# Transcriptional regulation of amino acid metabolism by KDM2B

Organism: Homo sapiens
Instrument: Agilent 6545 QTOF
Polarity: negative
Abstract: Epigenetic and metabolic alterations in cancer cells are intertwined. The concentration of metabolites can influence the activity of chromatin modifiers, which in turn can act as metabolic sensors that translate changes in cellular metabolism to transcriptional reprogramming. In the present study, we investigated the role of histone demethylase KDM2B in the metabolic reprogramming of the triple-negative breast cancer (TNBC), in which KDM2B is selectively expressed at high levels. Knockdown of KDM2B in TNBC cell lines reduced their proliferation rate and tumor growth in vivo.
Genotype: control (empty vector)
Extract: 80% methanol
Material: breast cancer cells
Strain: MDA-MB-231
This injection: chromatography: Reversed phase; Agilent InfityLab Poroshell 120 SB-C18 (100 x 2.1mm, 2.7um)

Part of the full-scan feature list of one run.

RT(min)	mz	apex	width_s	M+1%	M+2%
19.80	98.9543	1.5e5	56	-	-
19.84	194.0343	2.0e5	145	-	-
19.84	189.9307	4.6e4	6	-	-
19.91	176.0362	1.7e5	4	-	-
19.91	289.0582	1.1e5	134	-	-
19.96	521.9841	3.7e4	80	-	-
20.05	193.0156	6.9e4	51	-	-
20.06	196.0345	3.9e4	97	-	-
20.14	170.9402	4.7e4	77	-	-
20.17	197.9392	5.3e4	123	-	-
20.23	199.9352	4.1e4	118	-	-
20.29	103.0386	5.6e4	39	-	-
20.31	190.0006	6.2e4	51	-	-
20.34	188.9064	3.9e4	12	-	-
20.40	174.0080	7.0e4	56	-	-
20.50	174.0445	7.1e4	6	-	-
20.59	178.0234	3.7e4	63	-	-
20.68	189.9307	5.8e4	6	-	-
20.71	189.0208	8.3e4	30	-	-
20.72	174.0080	6.7e4	4	-	-
20.81	205.0516	4.6e4	6	-	-
20.89	189.9308	7.1e4	21	-	-
20.97	170.9403	4.4e4	8	-	-
20.98	173.0254	3.7e4	74	-	-
21.10	170.8697	4.0e4	11	-	-
21.39	221.8510	1.5e5	119	-	-
21.53	197.9390	4.1e4	11	-	-
21.69	221.9020	1.4e5	4	-	-
21.71	102.9473	1.1e5	361	-	-
21.72	163.0045	4.9e4	6	-	-
21.74	336.8586	5.1e4	154	-	-
21.82	163.0410	5.0e4	12	-	-
22.11	173.0443	3.6e4	23	-	-
22.30	126.8797	3.6e4	173	-	-
22.36	189.9307	8.0e4	213	-	-
22.36	170.8697	5.1e4	164	-	-
22.38	163.0044	5.0e4	15	-	-
22.59	163.0410	4.7e4	12	-	-
22.92	167.8831	3.9e4	302	-	-
22.93	163.0044	5.1e4	48	-	-
23.16	221.9020	1.8e5	215	-	-
23.54	162.9849	5.0e4	6	-	-
24.05	170.8697	3.9e4	48	-	-
24.19	163.0044	5.4e4	86	-	-
24.37	162.9849	5.1e4	3	-	-
24.79	190.0007	6.3e4	17	-	-
24.88	189.9307	6.5e4	9	-	-
25.03	163.0043	4.5e4	4	-	-
25.11	190.0007	6.1e4	5	-	-
25.13	189.9307	6.9e4	9	-	-
25.19	190.0006	6.2e4	2	-	-
25.19	162.9849	5.4e4	3	-	-
25.35	189.9307	6.6e4	14	-	-
25.44	170.8697	4.2e4	41	-	-
25.57	170.8697	3.9e4	22	-	-
25.59	190.0007	7.0e4	30	-	-
25.60	163.0046	4.7e4	13	-	-
25.67	221.9020	1.5e5	35	-	-
25.70	162.9850	4.8e4	5	-	-
25.88	162.9850	5.5e4	7	-	-
25.93	189.9308	6.7e4	23	-	-
25.99	221.8510	1.3e5	4	-	-
26.14	221.8510	1.3e5	12	-	-
26.18	162.9850	5.3e4	5	-	-
26.21	221.9020	1.4e5	10	-	-
26.30	162.9851	6.0e4	9	-	-
26.38	221.8510	1.4e5	3	-	-
26.54	162.9850	5.8e4	11	-	-
26.59	221.9020	1.2e5	10	-	-
26.65	189.9307	7.3e4	26	-	-
26.67	190.0006	6.4e4	3	-	-
26.71	221.8510	1.3e5	7	-	-
26.75	162.9849	5.8e4	5	-	-
26.89	221.9021	1.3e5	23	-	-
26.89	134.8635	9.6e4	27	-	-
26.89	167.8357	4.0e4	28	-	-
26.92	132.8666	1.7e5	26	-	-
26.92	169.8329	4.0e4	26	-	-
26.94	162.9851	5.5e4	20	-	-
27.31	163.0044	5.2e4	16	-	-
27.33	221.8510	1.4e5	27	-	-
27.58	162.9850	5.4e4	17	-	-
27.67	221.8510	1.4e5	17	-	-
27.70	162.9851	5.5e4	6	-	-
27.81	162.9851	5.2e4	5	-	-
27.87	151.0600	3.8e4	7	-	-
27.88	151.0213	3.6e4	5	-	-
27.95	162.9851	5.5e4	8	-	-
27.96	151.0213	4.3e4	4	-	-
28.03	163.0045	4.6e4	6	-	-
28.08	221.9020	1.3e5	19	-	-
28.14	102.9474	7.1e4	119	-	-
28.18	162.9852	5.8e4	13	-	-
28.24	221.8510	1.4e5	25	-	-
28.34	162.9851	5.7e4	8	-	-
28.36	163.0046	4.8e4	13	-	-
28.61	163.0046	4.9e4	10	-	-
28.69	221.9021	1.3e5	9	-	-
28.88	163.0045	5.0e4	46	-	-
28.92	102.9473	5.7e4	15	-	-
29.18	103.0386	5.7e4	14	-	-
29.26	162.9850	5.8e4	5	-	-
29.48	103.0386	5.9e4	9	-	-
29.57	163.0044	4.4e4	4	-	-
29.75	163.0045	5.1e4	11	-	-
29.80	151.0213	4.2e4	101	-	-
29.86	162.9852	5.1e4	2	-	-
29.95	103.0386	5.8e4	2	-	-
